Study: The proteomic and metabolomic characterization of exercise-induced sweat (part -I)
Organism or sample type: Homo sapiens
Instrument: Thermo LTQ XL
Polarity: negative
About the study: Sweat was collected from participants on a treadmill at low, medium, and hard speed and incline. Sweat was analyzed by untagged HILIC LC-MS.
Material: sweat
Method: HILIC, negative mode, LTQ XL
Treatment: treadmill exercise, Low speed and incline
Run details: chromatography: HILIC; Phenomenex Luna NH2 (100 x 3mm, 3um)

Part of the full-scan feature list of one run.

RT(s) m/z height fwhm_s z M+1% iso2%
48 126.923 6.2e4 5 - - -
48 270.947 3.6e4 3 - - -
48 124.925 5.8e4 3 - - -
48 272.945 4.1e4 4 - - -
49 103.041 1.7e4 1 - - -
50 226.997 5.3e4 5 - - -
51 189.058 3.7e4 1 - - -
51 173.010 2.5e4 2 - - -
51 113.025 3.0e5 2 - - -
51 157.015 4.3e5 3 1 8 -
52 103.004 1.0e5 3 - - -
52 131.036 1.7e5 2 - - -
52 117.056 1.1e5 3 - - -
52 126.937 7.7e4 3 - - -
52 128.933 5.2e4 3 - - -
53 257.071 1.0e5 5 - - -
53 193.054 5.7e4 6 - - -
54 115.041 4.0e5 3 - - -
54 106.042 3.3e5 4 - - -
54 163.062 4.1e4 4 - - -
54 199.038 1.2e5 4 - - -
54 209.067 1.9e5 3 - - -
54 100.962 7.2e4 8 - - -
54 135.031 5.5e4 5 - - -
55 129.056 1.7e5 5 - - -
55 171.067 4.9e4 2 - - -
55 201.036 2.9e4 3 - - -
56 117.020 3.8e6 2 1 4 -
56 186.800 3.8e4 4 - - -
56 247.041 4.2e4 5 - - -
60 135.031 3.1e4 3 - - -
60 193.054 2.5e4 2 - - -
60 103.041 9.1e4 3 - - -
60 128.960 4.1e4 10 - - -
61 202.109 3.9e4 4 - - -
64 135.031 3.6e4 3 - - -
64 128.961 3.5e4 2 - - -
64 186.809 3.1e4 4 - - -
66 193.054 2.2e4 3 - - -
67 205.024 3.0e4 2 - - -
